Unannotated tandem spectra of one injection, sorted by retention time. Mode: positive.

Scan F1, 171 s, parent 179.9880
98.9709, 25 / 124.0430, 34 / 133.0811, 19 / 138.0248, 20 / 138.0520, 22 / 139.9811, 30 / 140.0495, 100 / 150.0606, 22 / 151.0634, 22 / 151.0913, 21 / 152.0589, 24 / 152.0750, 22 / 152.1413, 22 / 153.0719, 36 / 155.0595, 25 / 155.0723, 27 / 162.1748, 41 / 164.0686, 42

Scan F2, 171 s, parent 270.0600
134.0596, 34 / 182.0438, 44 / 183.0792, 34 / 187.9583, 42 / 212.0722, 100 / 214.0807, 61 / 228.0694, 40 / 228.0898, 39 / 229.0999, 52 / 230.0780, 66 / 233.0015, 54 / 242.1242, 37 / 252.0684, 31 / 252.0940, 53 / 254.1329, 52 / 255.0885, 41 / 255.1156, 40 / 256.1024, 30

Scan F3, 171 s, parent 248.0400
147.0634, 30 / 160.0755, 33 / 162.0539, 43 / 174.0919, 28 / 188.0714, 55 / 190.0880, 42 / 202.0837, 36 / 202.1193, 44 / 206.0093, 51 / 207.0280, 64 / 218.0911, 43 / 224.0710, 29 / 229.0604, 30 / 229.1015, 39 / 230.0828, 70 / 230.1126, 32 / 232.0986, 100 / 232.1367, 34

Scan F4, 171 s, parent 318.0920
226.0897, 18 / 260.0933, 17 / 262.0962, 21 / 272.1214, 16 / 272.1355, 14 / 273.1278, 21 / 277.0338, 16 / 290.1337, 15 / 299.1089, 14 / 299.1460, 22 / 300.0928, 28 / 300.1241, 100 / 301.1129, 16 / 301.1346, 30 / 302.1027, 27 / 302.1410, 20 / 303.1113, 14 / 318.0925, 69

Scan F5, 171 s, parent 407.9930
111.0852, 54 / 175.0778, 62 / 216.9596, 85 / 218.0429, 60 / 253.1042, 75 / 275.9747, 77 / 285.9850, 53 / 295.0692, 52 / 319.0831, 49 / 362.0948, 63 / 371.0806, 100 / 389.0905, 54 / 390.0795, 56 / 390.1232, 98 / 392.1161, 66 / 393.0478, 61 / 393.1115, 69 / 393.1402, 55

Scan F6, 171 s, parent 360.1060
150.0835, 16 / 162.0459, 16 / 251.1247, 17 / 300.0991, 17 / 315.0522, 35 / 318.0537, 19 / 318.1184, 19 / 332.1620, 24 / 341.1256, 21 / 342.1330, 74 / 343.0437, 33 / 344.1190, 60 / 344.1500, 25 / 345.1195, 17 / 345.1498, 21 / 345.1845, 21 / 346.1313, 18 / 360.1026, 100

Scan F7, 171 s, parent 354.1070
271.0568, 52 / 287.0517, 51 / 311.1386, 58 / 312.1266, 47 / 314.0816, 40 / 315.0491, 64 / 316.0430, 66 / 317.0580, 67 / 326.1065, 54 / 336.1198, 72 / 337.0546, 76 / 337.1034, 65 / 337.1577, 50 / 338.1083, 67 / 339.1098, 41 / 339.1748, 39 / 340.0791, 48 / 340.1210, 100

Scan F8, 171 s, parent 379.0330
153.0668, 38 / 181.0576, 100 / 205.0077, 33 / 247.0150, 29 / 250.1052, 29 / 299.0122, 30 / 315.0454, 58 / 319.1049, 27 / 336.1593, 26 / 343.0488, 48 / 343.1077, 33 / 351.1185, 71 / 361.0407, 26 / 362.1322, 89 / 362.1587, 39 / 363.1523, 52 / 364.1092, 32 / 364.1554, 27

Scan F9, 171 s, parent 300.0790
190.0866, 15 / 216.9579, 100 / 217.9656, 17 / 229.0666, 17 / 256.1009, 24 / 257.0979, 17 / 257.1260, 15 / 257.9828, 13 / 258.1207, 22 / 282.0695, 14 / 282.1118, 37 / 283.0788, 14 / 283.1130, 20 / 284.0925, 34 / 284.1307, 21 / 285.0934, 21 / 285.1252, 30 / 286.1059, 55

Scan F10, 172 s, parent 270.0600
186.0919, 42 / 187.9562, 76 / 200.0731, 43 / 216.0677, 46 / 226.0775, 58 / 227.0719, 53 / 227.1154, 48 / 228.1038, 93 / 230.0712, 53 / 244.0973, 100 / 252.1014, 62 / 252.1244, 47 / 253.0708, 41 / 254.0796, 84 / 254.1229, 61 / 255.0594, 43 / 255.1131, 53 / 264.0146, 49

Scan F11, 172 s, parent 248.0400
122.0578, 30 / 186.0880, 27 / 188.1068, 27 / 202.0850, 79 / 204.1029, 95 / 205.0844, 26 / 206.0755, 32 / 211.0860, 25 / 220.0947, 70 / 229.1000, 40 / 230.0585, 27 / 230.0715, 29 / 230.0865, 63 / 230.1164, 49 / 231.1163, 28 / 232.0955, 100 / 232.1295, 41 / 233.0961, 48

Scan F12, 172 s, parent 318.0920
146.0569, 15 / 150.0925, 23 / 160.0758, 16 / 200.0640, 17 / 202.0887, 20 / 258.1138, 57 / 260.0855, 16 / 274.1080, 27 / 276.1284, 25 / 300.0907, 16 / 300.1221, 100 / 300.1449, 19 / 301.1210, 23 / 301.1415, 16 / 301.1611, 16 / 302.1029, 50 / 304.1112, 23 / 318.0951, 70

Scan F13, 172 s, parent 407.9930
113.0504, 63 / 124.0748, 58 / 128.0799, 70 / 214.1167, 57 / 217.9665, 56 / 286.0106, 56 / 299.0579, 58 / 320.1136, 56 / 332.1427, 73 / 362.0369, 74 / 368.0468, 59 / 375.1351, 68 / 389.1455, 70 / 390.1633, 80 / 391.1299, 88 / 392.1082, 91 / 392.1650, 100 / 393.1259, 87

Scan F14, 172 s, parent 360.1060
136.0470, 25 / 144.0982, 22 / 205.0034, 21 / 216.1192, 50 / 228.1079, 20 / 284.0930, 23 / 302.1003, 30 / 315.0376, 21 / 319.0323, 24 / 341.1122, 21 / 342.0870, 45 / 342.1267, 64 / 342.1422, 31 / 343.0403, 72 / 344.1118, 35 / 344.1503, 47 / 345.1394, 30 / 360.1056, 100

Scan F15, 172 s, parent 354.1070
218.0838, 55 / 244.1013, 41 / 245.1000, 73 / 283.0541, 41 / 286.1093, 47 / 295.1169, 37 / 297.0364, 69 / 311.0972, 77 / 315.0430, 59 / 322.1077, 46 / 336.1468, 99 / 337.1145, 45 / 337.1554, 37 / 338.1081, 97 / 338.1331, 57 / 338.1562, 48 / 339.0969, 54 / 340.1243, 100

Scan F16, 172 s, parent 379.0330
163.0445, 32 / 165.0155, 39 / 181.0671, 32 / 254.0886, 35 / 289.0650, 32 / 301.0861, 35 / 314.1011, 48 / 320.1320, 55 / 337.0956, 44 / 343.0447, 35 / 360.1312, 52 / 361.0516, 55 / 361.1577, 44 / 362.1235, 82 / 363.1094, 38 / 363.1370, 69 / 364.1296, 38 / 364.1456, 100

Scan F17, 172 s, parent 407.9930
136.0777, 44 / 153.0550, 46 / 214.1164, 98 / 217.9585, 55 / 245.1030, 81 / 251.9753, 57 / 282.9852, 46 / 347.1203, 94 / 349.1136, 40 / 367.0396, 96 / 368.0787, 55 / 374.1042, 49 / 389.0446, 60 / 389.1222, 52 / 390.1490, 100 / 392.1288, 97 / 393.1086, 85 / 393.1633, 42

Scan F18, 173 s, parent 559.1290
117.0339, 10 / 135.0432, 18 / 145.0278, 25 / 163.0393, 100 / 164.0425, 12 / 216.9585, 5 / 302.9963, 8 / 330.9913, 7 / 363.0142, 9 / 378.9909, 18 / 391.0109, 8 / 409.0208, 46 / 410.0277, 12 / 411.0232, 9

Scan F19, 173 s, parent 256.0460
150.0533, 68 / 161.0744, 19 / 198.0936, 19 / 199.0741, 19 / 212.1047, 33 / 214.0476, 35 / 214.0880, 36 / 214.1241, 25 / 218.0826, 23 / 238.0882, 35 / 239.0833, 34 / 240.0933, 100 / 241.0717, 21 / 241.0922, 39 / 242.0701, 21 / 242.0839, 26 / 242.1034, 23 / 243.0858, 24

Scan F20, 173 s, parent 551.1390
89.0393, 5 / 107.0473, 5 / 117.0336, 18 / 135.0435, 19 / 145.0275, 16 / 163.0384, 100 / 164.0427, 11 / 218.9898, 9 / 219.0038, 5 / 252.1019, 6 / 267.1045, 6 / 331.0551, 8 / 369.0497, 8 / 375.0406, 11 / 387.0593, 11 / 393.0498, 45 / 394.0492, 6 / 411.0572, 16

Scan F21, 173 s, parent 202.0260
144.0772, 24 / 146.0612, 21 / 147.0457, 38 / 157.0826, 23 / 160.0781, 46 / 161.0668, 22 / 162.0536, 21 / 162.0919, 30 / 163.0352, 23 / 174.0912, 83 / 175.0799, 25 / 176.0731, 53 / 178.0827, 22 / 186.0535, 100 / 186.0918, 31 / 187.0588, 35 / 188.0699, 57 / 189.0528, 38

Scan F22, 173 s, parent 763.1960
145.0273, 20 / 163.0415, 100 / 171.0257, 29 / 216.9590, 20 / 234.0016, 22 / 259.9766, 31 / 302.9940, 36 / 325.9856, 21 / 328.0130, 19 / 330.9878, 25 / 377.9804, 25 / 378.9900, 54 / 408.0305, 19 / 409.0114, 26 / 409.0267, 89 / 410.0266, 99 / 427.0237, 19 / 495.0580, 28

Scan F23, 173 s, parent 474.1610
163.0364, 37 / 218.0845, 23 / 223.0863, 34 / 251.1127, 32 / 267.1116, 28 / 268.1158, 19 / 270.0743, 31 / 295.1074, 67 / 312.1345, 100 / 313.1381, 38 / 314.1451, 27 / 329.1427, 19 / 330.1382, 16 / 379.0852, 17 / 386.1190, 15 / 431.1197, 16 / 440.1466, 14 / 457.1530, 14

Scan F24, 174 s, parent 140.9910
60.9872, 18 / 99.0069, 14 / 101.0379, 15 / 102.0114, 62 / 103.0566, 28 / 112.0383, 12 / 113.0397, 8 / 114.0427, 28 / 115.0424, 13 / 115.0541, 21 / 116.0634, 14 / 117.0378, 50 / 117.0523, 37 / 120.0480, 8 / 126.0279, 100 / 127.0557, 30 / 129.0581, 12 / 139.0512, 8

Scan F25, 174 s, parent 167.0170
107.0602, 4 / 108.0686, 8 / 121.0758, 100 / 122.0825, 44 / 123.0869, 5 / 149.0714, 34 / 150.0703, 6

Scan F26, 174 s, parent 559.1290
117.0326, 11 / 135.0444, 15 / 145.0297, 19 / 163.0393, 100 / 164.0417, 11 / 302.9966, 8 / 330.9865, 5 / 363.0139, 6 / 373.0052, 4 / 378.9883, 20 / 379.9869, 4 / 391.0126, 7 / 409.0212, 45 / 410.0243, 11 / 411.0231, 10

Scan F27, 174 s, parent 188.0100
142.0630, 27 / 145.0776, 32 / 146.0603, 30 / 147.0515, 26 / 157.0670, 29 / 160.0616, 39 / 160.0755, 100 / 161.0797, 42 / 162.0906, 48 / 164.1083, 28 / 173.0629, 30 / 173.0771, 48 / 174.0688, 30

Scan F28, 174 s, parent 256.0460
211.0870, 15 / 212.0704, 15 / 212.1059, 16 / 213.0976, 21 / 214.0488, 28 / 214.0865, 36 / 216.0685, 16 / 227.0754, 19 / 227.1161, 23 / 228.0685, 15 / 230.0820, 13 / 238.0847, 100 / 239.1163, 17 / 240.0642, 15 / 240.1001, 39 / 242.0789, 24 / 242.0967, 27 / 242.1159, 19

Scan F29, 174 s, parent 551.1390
89.0407, 6 / 117.0327, 15 / 135.0419, 21 / 145.0289, 36 / 163.0378, 100 / 164.0414, 12 / 213.0098, 6 / 305.0282, 6 / 347.0243, 8 / 362.1190, 8 / 369.0570, 17 / 374.0819, 12 / 375.0409, 9 / 376.0390, 7 / 393.0450, 62 / 394.0287, 6 / 394.0541, 18 / 411.0605, 41

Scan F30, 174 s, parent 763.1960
163.0383, 57 / 276.9763, 46 / 302.9948, 30 / 361.9903, 20 / 363.0187, 44 / 364.0155, 29 / 372.9948, 23 / 377.9839, 25 / 378.9857, 72 / 379.9958, 35 / 391.0062, 49 / 392.0161, 23 / 409.0227, 100 / 410.0227, 53 / 411.0237, 21 / 427.0334, 26 / 454.0329, 20 / 553.0421, 22

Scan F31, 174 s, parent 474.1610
165.0809, 36 / 217.9951, 30 / 244.0976, 24 / 258.0937, 27 / 270.0762, 80 / 271.0827, 30 / 293.1607, 38 / 295.1015, 100 / 301.1191, 27 / 320.1271, 37 / 373.0786, 29 / 374.1813, 27 / 390.1228, 32 / 432.1379, 25 / 456.1133, 81 / 456.1669, 41 / 457.1454, 51 / 459.1773, 30

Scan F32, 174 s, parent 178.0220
110.0593, 47 / 117.0347, 63 / 122.0613, 59 / 137.0272, 79 / 140.0490, 67 / 145.0267, 58 / 147.0659, 47 / 149.0503, 64 / 149.0629, 79 / 150.0981, 100 / 151.0857, 63 / 152.0402, 50 / 152.0725, 59 / 159.0594, 59 / 161.0737, 76 / 163.0650, 72 / 163.0968, 88 / 178.0202, 47

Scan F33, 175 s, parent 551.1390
145.0266, 12 / 163.0399, 100 / 164.0408, 8 / 218.9940, 9 / 270.0265, 9 / 273.0324, 14 / 291.0211, 7 / 311.0396, 8 / 315.0175, 15 / 333.0509, 7 / 359.0236, 6 / 360.9941, 10 / 375.0369, 7 / 376.1537, 10 / 393.0488, 35 / 394.0493, 16 / 411.0841, 11 / 534.9509, 7

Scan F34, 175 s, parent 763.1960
145.0292, 12 / 163.0409, 72 / 216.9580, 19 / 217.9664, 13 / 302.9948, 22 / 326.9957, 13 / 337.0869, 25 / 345.0118, 22 / 349.9780, 14 / 354.9917, 12 / 373.0069, 15 / 377.9783, 22 / 378.9945, 36 / 391.0083, 60 / 409.0216, 100 / 410.0285, 38 / 411.0266, 15 / 553.0400, 16

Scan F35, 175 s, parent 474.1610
101.1096, 67 / 117.0739, 100 / 147.0754, 23 / 163.0391, 23 / 218.9618, 49 / 260.1114, 22 / 270.0701, 39 / 280.1411, 34 / 295.1964, 32 / 302.1399, 33 / 312.0540, 25 / 334.1307, 23 / 428.1160, 23 / 448.1635, 31 / 449.1804, 25 / 459.1490, 36 / 459.1811, 27 / 460.1663, 26

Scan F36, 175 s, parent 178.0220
93.0177, 38 / 121.0491, 46 / 122.0631, 39 / 134.0582, 67 / 136.0757, 65 / 136.0973, 40 / 137.1066, 57 / 138.0578, 61 / 139.0551, 88 / 140.0522, 52 / 145.0356, 49 / 148.0763, 100 / 150.0887, 51 / 161.0719, 100 / 162.0522, 75 / 163.0627, 56 / 163.0987, 81 / 164.0694, 48

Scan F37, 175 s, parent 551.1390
145.0200, 8 / 145.0280, 16 / 163.0384, 100 / 258.1357, 13 / 271.0546, 10 / 289.0655, 9 / 313.0129, 24 / 358.1354, 12 / 363.0416, 12 / 375.0325, 8 / 376.0779, 7 / 377.0442, 9 / 393.0518, 44 / 411.0747, 7 / 434.2390, 7 / 508.0813, 7 / 533.0812, 7 / 536.1549, 15

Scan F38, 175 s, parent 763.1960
163.0365, 36 / 163.0464, 29 / 216.9569, 32 / 275.9712, 25 / 302.9970, 39 / 325.9789, 15 / 326.9905, 21 / 330.9897, 17 / 337.0972, 22 / 343.9967, 17 / 345.0093, 15 / 363.0163, 16 / 372.9864, 13 / 378.9886, 62 / 379.9937, 21 / 391.0135, 35 / 409.0201, 100 / 410.0266, 34

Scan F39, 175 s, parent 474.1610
163.0318, 91 / 256.0624, 53 / 270.0784, 100 / 287.1181, 40 / 295.1012, 72 / 300.1169, 40 / 312.0367, 38 / 312.1388, 42 / 342.0364, 42 / 359.0274, 41 / 415.1812, 70 / 419.0725, 35 / 429.1328, 38 / 429.2488, 58 / 429.3982, 47 / 433.1124, 47 / 458.1303, 43 / 458.1580, 33

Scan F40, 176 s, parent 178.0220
132.0466, 57 / 133.0714, 35 / 134.0596, 72 / 137.1017, 32 / 138.0527, 81 / 140.0479, 51 / 149.0601, 39 / 149.0750, 50 / 150.0916, 45 / 150.1063, 35 / 160.0418, 35 / 160.0819, 58 / 161.0707, 45 / 162.0553, 100 / 162.0948, 55 / 163.0950, 35 / 164.0699, 84 / 176.0660, 34

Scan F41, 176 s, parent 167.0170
114.0462, 20 / 115.0487, 41 / 122.0601, 45 / 123.0718, 63 / 124.0205, 39 / 124.0374, 34 / 124.0702, 26 / 124.0813, 40 / 129.0143, 62 / 140.0526, 29 / 141.0666, 46 / 142.0647, 67 / 148.0759, 50 / 150.0547, 100 / 151.0647, 28 / 155.0551, 19 / 162.9196, 24 / 165.0712, 36

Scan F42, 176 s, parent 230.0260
160.0729, 22 / 162.0548, 13 / 170.0581, 11 / 172.0760, 17 / 186.0584, 13 / 187.0829, 25 / 188.0686, 49 / 190.1122, 17 / 202.0800, 37 / 202.0932, 23 / 203.0791, 15 / 204.0661, 12 / 212.0680, 21 / 214.0877, 19 / 215.0589, 66 / 215.0915, 100 / 216.0546, 12 / 216.1068, 12

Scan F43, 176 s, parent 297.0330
137.0226, 56 / 187.0383, 100 / 193.0506, 40 / 216.9586, 73 / 239.0974, 47 / 250.0868, 43 / 251.0683, 21 / 252.1042, 19 / 257.1046, 36 / 257.9841, 22 / 258.1111, 30 / 268.1063, 17 / 269.0789, 34 / 270.1127, 27 / 279.1165, 16 / 280.0972, 18 / 281.1335, 18 / 294.9966, 17

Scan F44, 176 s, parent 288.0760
226.0891, 36 / 227.0701, 27 / 229.1066, 39 / 230.0790, 59 / 230.1216, 30 / 242.0825, 45 / 242.1122, 27 / 246.0371, 26 / 246.1146, 27 / 247.0178, 36 / 258.0748, 27 / 260.0908, 74 / 270.0757, 98 / 270.1127, 100 / 271.0783, 31 / 271.1078, 46 / 272.0984, 55 / 272.1280, 77

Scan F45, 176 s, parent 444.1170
148.0702, 31 / 190.0900, 17 / 198.1418, 18 / 270.0765, 100 / 271.0729, 18 / 274.1062, 18 / 288.0788, 41 / 311.1591, 16 / 354.0943, 17 / 370.0832, 17 / 383.0897, 26 / 401.1260, 29 / 426.1189, 26 / 426.1470, 18 / 427.0992, 52 / 427.1433, 36 / 428.1599, 26 / 429.1167, 40

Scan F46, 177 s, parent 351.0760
117.0347, 7 / 145.0284, 57 / 146.0317, 9 / 177.0535, 100 / 178.0559, 8 / 233.1167, 6 / 240.1027, 6 / 267.0093, 6 / 295.0803, 5 / 306.1269, 5 / 313.0744, 5 / 321.0939, 7 / 324.1181, 5 / 333.1517, 10 / 334.1284, 5 / 335.1617, 7 / 336.1467, 10 / 337.1131, 5

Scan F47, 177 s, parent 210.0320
141.0665, 17 / 148.0729, 18 / 169.0056, 33 / 169.0775, 17 / 172.0788, 100 / 182.0824, 30 / 183.0941, 39 / 184.0781, 33 / 185.0419, 25 / 185.0547, 18 / 185.0757, 63 / 186.0894, 30 / 192.0659, 34 / 193.0731, 19 / 196.0681, 22 / 197.0832, 23 / 198.0521, 22 / 198.0858, 25

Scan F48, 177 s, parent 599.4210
84.0795, 12 / 102.0881, 55 / 123.1188, 13 / 177.0563, 12 / 202.1060, 25 / 216.1216, 100 / 258.9807, 12 / 298.1996, 32 / 369.1954, 16 / 385.2822, 12 / 386.2777, 33 / 389.0335, 27 / 426.1111, 39 / 426.1347, 36 / 504.0938, 18 / 509.1661, 14 / 556.2440, 15 / 583.1246, 13

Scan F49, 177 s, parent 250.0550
176.1037, 38 / 190.0891, 44 / 191.0803, 40 / 191.1168, 35 / 204.1014, 100 / 208.0745, 40 / 210.0954, 35 / 211.0872, 41 / 219.0741, 38 / 220.0951, 39 / 224.0657, 37 / 226.0849, 46 / 231.0831, 90 / 232.0962, 46 / 232.1299, 81 / 234.1124, 62 / 235.0972, 34 / 250.0534, 37

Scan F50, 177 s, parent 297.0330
187.0407, 18 / 193.0504, 70 / 216.9555, 23 / 237.0568, 100 / 238.0567, 16 / 239.0958, 13 / 252.0976, 14 / 255.0661, 50 / 257.1037, 16 / 258.1119, 16 / 270.0854, 14 / 279.0677, 24 / 281.0964, 15 / 282.0464, 12 / 282.0790, 14 / 282.1107, 22 / 283.0608, 11 / 297.0331, 12

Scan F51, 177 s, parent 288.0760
216.0988, 34 / 229.0877, 23 / 230.0826, 29 / 242.0857, 26 / 242.1122, 31 / 243.1095, 34 / 244.0961, 20 / 246.1120, 27 / 256.0930, 26 / 258.0756, 100 / 259.1181, 29 / 260.0851, 32 / 270.0706, 22 / 270.1150, 52 / 271.0722, 25 / 271.1049, 23 / 272.0915, 50 / 272.1339, 24

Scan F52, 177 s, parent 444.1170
192.0867, 15 / 206.0386, 19 / 238.1070, 15 / 250.0657, 55 / 270.0773, 36 / 288.0852, 20 / 399.1553, 15 / 406.0819, 17 / 426.0944, 27 / 426.1138, 100 / 426.1484, 27 / 426.1737, 19 / 427.1179, 18 / 427.1474, 21 / 428.1355, 16 / 428.1695, 58 / 428.1871, 17 / 429.1638, 15

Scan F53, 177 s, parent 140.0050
58.0279, 12 / 68.0451, 6 / 69.0369, 13 / 69.0416, 6 / 89.0376, 8 / 96.0652, 6 / 98.9685, 6 / 108.0453, 9 / 111.0712, 17 / 114.0428, 7 / 115.0529, 100 / 116.0469, 8 / 117.0601, 6 / 123.9240, 6 / 124.0420, 9 / 126.0318, 7 / 137.0516, 17 / 138.0699, 6

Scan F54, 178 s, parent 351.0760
145.0301, 32 / 177.0536, 100 / 241.0353, 32 / 292.1097, 31 / 296.0874, 37 / 308.1243, 38 / 310.1089, 43 / 324.1261, 32 / 332.0903, 29 / 332.1582, 34 / 333.1143, 36 / 333.1417, 51 / 334.1087, 33 / 334.1401, 45 / 335.1294, 47 / 336.0848, 27 / 336.1191, 93 / 336.1440, 31

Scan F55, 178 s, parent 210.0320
140.0529, 14 / 156.0788, 31 / 167.0758, 28 / 168.0789, 16 / 169.0121, 12 / 170.0612, 12 / 172.0761, 16 / 182.0889, 20 / 183.0936, 19 / 184.0751, 75 / 185.0662, 21 / 186.0880, 16 / 192.0662, 100 / 198.0591, 13 / 198.0845, 19 / 199.0585, 37 / 199.0692, 12 / 208.0718, 17

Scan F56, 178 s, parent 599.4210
84.0817, 15 / 102.0907, 29 / 123.1167, 5 / 159.0645, 17 / 216.1231, 100 / 217.1181, 8 / 217.1333, 7 / 227.1331, 4 / 242.1316, 4 / 298.1940, 10 / 302.1956, 18 / 303.2003, 4 / 385.2630, 17 / 385.2800, 8 / 416.2259, 14 / 426.1071, 7 / 427.1114, 6 / 467.3463, 15

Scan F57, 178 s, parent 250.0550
146.0586, 6 / 162.0909, 6 / 188.0689, 7 / 190.0922, 6 / 191.0777, 6 / 196.0713, 6 / 221.0733, 7 / 222.0887, 6 / 222.1086, 7 / 223.0992, 8 / 224.0716, 11 / 226.0875, 6 / 231.0784, 7 / 232.0914, 14 / 233.0825, 9 / 234.0955, 9 / 237.0782, 8 / 250.0560, 100

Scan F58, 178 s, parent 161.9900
80.0479, 31 / 94.0621, 26 / 116.0507, 37 / 117.0493, 45 / 122.0254, 57 / 133.0698, 44 / 134.0584, 89 / 135.0530, 30 / 136.0928, 36 / 137.0748, 44 / 138.0368, 43 / 138.0957, 41 / 143.0490, 39 / 145.0579, 31 / 146.0807, 30 / 147.0742, 29 / 149.0866, 38 / 160.0750, 100

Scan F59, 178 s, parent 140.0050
89.0401, 10 / 99.0091, 9 / 100.9603, 4 / 102.0076, 100 / 109.0430, 7 / 111.0770, 7 / 113.0287, 6 / 113.0571, 6 / 114.0480, 26 / 115.0415, 9 / 115.0545, 42 / 116.0487, 11 / 116.0592, 11 / 117.0489, 7 / 123.0516, 4

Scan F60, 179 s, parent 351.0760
215.0830, 24 / 242.0785, 23 / 244.0947, 29 / 265.0506, 20 / 290.1360, 31 / 292.1192, 30 / 294.1276, 24 / 295.0855, 36 / 308.1386, 24 / 310.1072, 25 / 311.0434, 39 / 321.1273, 25 / 332.1422, 39 / 333.1207, 37 / 334.1169, 51 / 335.1638, 35 / 336.1244, 100 / 337.1161, 22

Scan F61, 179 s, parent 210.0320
167.0556, 16 / 167.0742, 100 / 169.0087, 18 / 170.0599, 22 / 180.0792, 16 / 181.0856, 35 / 181.0960, 28 / 183.0645, 45 / 183.1041, 16 / 184.0631, 31 / 184.0787, 48 / 185.0659, 18 / 186.0504, 23 / 186.0889, 62 / 186.1006, 20 / 192.0632, 75 / 196.0760, 20 / 197.0788, 38

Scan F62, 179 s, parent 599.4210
84.0830, 15 / 102.0917, 50 / 123.1186, 13 / 159.0655, 17 / 166.1574, 10 / 184.1700, 7 / 202.1077, 16 / 216.1230, 68 / 298.2017, 75 / 299.2037, 10 / 302.1959, 14 / 303.2012, 7 / 345.2433, 8 / 385.2702, 100 / 386.2753, 17 / 416.2289, 38 / 417.2347, 8 / 467.3503, 19

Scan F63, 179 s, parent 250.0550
81.0332, 45 / 190.0891, 27 / 204.0849, 99 / 204.1001, 78 / 208.0871, 30 / 219.0801, 25 / 221.0768, 48 / 222.1021, 29 / 223.0724, 30 / 225.0783, 23 / 225.0985, 25 / 226.0638, 35 / 226.1042, 34 / 231.1113, 38 / 232.1021, 100 / 233.0701, 34 / 234.1136, 24 / 238.0761, 29

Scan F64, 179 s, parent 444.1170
238.1080, 10 / 270.0773, 22 / 287.1136, 10 / 288.0824, 10 / 327.1345, 10 / 338.1362, 10 / 400.0564, 11 / 400.1053, 13 / 402.1522, 13 / 425.1258, 10 / 425.1755, 23 / 426.1288, 27 / 426.1552, 32 / 428.1155, 49 / 428.1653, 15 / 429.1208, 31 / 429.1662, 24 / 444.1192, 100

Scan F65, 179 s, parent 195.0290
110.0716, 8 / 138.0667, 100 / 139.0687, 7

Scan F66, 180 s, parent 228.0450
173.0799, 26 / 174.0886, 23 / 182.0965, 28 / 184.0753, 100 / 186.0873, 31 / 187.0817, 24 / 188.0692, 18 / 199.0659, 22 / 200.0695, 32 / 200.1046, 28 / 201.1028, 18 / 202.0870, 88 / 203.0931, 21 / 210.0906, 33 / 212.0713, 23 / 213.0763, 24 / 216.0599, 19 / 216.0922, 32

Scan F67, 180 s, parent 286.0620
176.0702, 32 / 198.0803, 21 / 216.0700, 25 / 226.0877, 32 / 230.0759, 33 / 240.0986, 60 / 242.0823, 22 / 244.0985, 100 / 244.1286, 22 / 245.0747, 21 / 258.1119, 49 / 267.0824, 32 / 267.1166, 75 / 268.0966, 83 / 269.1234, 33 / 270.0785, 27 / 270.1143, 47 / 272.1315, 39

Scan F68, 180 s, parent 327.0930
176.0711, 16 / 223.0599, 22 / 252.1010, 19 / 266.1309, 15 / 270.1116, 14 / 280.0854, 16 / 282.1089, 25 / 284.0896, 15 / 284.1228, 21 / 308.1476, 14 / 309.0923, 14 / 309.1241, 100 / 310.1072, 75 / 310.1373, 18 / 311.0564, 20 / 311.1215, 27 / 312.0851, 30 / 312.1238, 61

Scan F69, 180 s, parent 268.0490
136.0771, 24 / 216.0953, 28 / 222.0903, 25 / 224.0959, 26 / 226.0764, 41 / 226.0934, 34 / 227.0758, 32 / 240.0977, 64 / 242.0796, 35 / 242.1197, 52 / 250.0881, 43 / 251.0873, 24 / 251.1145, 34 / 253.0811, 33 / 253.1019, 55 / 254.0853, 100 / 255.0854, 40 / 268.0484, 22

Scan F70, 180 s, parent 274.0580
108.0463, 18 / 122.0610, 18 / 176.1068, 21 / 186.0940, 20 / 214.0874, 71 / 215.0856, 25 / 228.1046, 20 / 230.0765, 29 / 230.1133, 19 / 232.0969, 32 / 233.0890, 18 / 237.0551, 100 / 255.1170, 22 / 256.0982, 89 / 256.1336, 31 / 257.0926, 86 / 258.0735, 24 / 258.1125, 40

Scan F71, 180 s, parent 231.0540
174.0895, 37 / 187.0923, 35 / 188.0681, 36 / 188.0998, 37 / 190.0187, 34 / 190.0838, 31 / 192.0232, 41 / 202.0859, 77 / 202.1228, 32 / 203.0826, 36 / 204.0626, 62 / 205.0959, 35 / 212.0663, 65 / 214.0880, 57 / 215.0843, 41 / 215.0982, 52 / 216.0622, 100 / 216.0918, 37

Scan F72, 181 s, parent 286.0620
179.0690, 34 / 226.0854, 42 / 229.0718, 40 / 229.0924, 33 / 240.1025, 74 / 241.1166, 35 / 244.0977, 89 / 246.1112, 61 / 257.1370, 37 / 258.1139, 74 / 267.0780, 33 / 267.1123, 54 / 268.0960, 100 / 269.1313, 38 / 270.1100, 75 / 271.1089, 88 / 272.0850, 39 / 272.1299, 33

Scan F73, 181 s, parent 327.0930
214.0758, 18 / 268.1186, 17 / 270.1168, 18 / 280.1013, 16 / 282.1112, 38 / 284.0891, 28 / 285.1238, 19 / 298.1079, 19 / 309.0867, 20 / 309.1235, 39 / 310.0800, 16 / 310.1089, 76 / 310.1416, 25 / 311.0552, 26 / 311.1040, 23 / 312.0909, 42 / 312.1241, 51 / 327.0970, 100

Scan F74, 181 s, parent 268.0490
162.0885, 37 / 200.0700, 53 / 225.0980, 37 / 226.0902, 64 / 230.0786, 54 / 239.1089, 39 / 240.1010, 95 / 241.0977, 100 / 242.0806, 52 / 242.1190, 41 / 249.0913, 43 / 250.0967, 55 / 251.0789, 47 / 251.1181, 56 / 252.1001, 99 / 253.0748, 46 / 253.0976, 91 / 254.0827, 86

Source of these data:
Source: Lecanicillium psalliotae
Mass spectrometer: Xevo TQ MS
Medium: coffee
Strain: H35
Study: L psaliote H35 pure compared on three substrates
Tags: Hyperparasite fungi
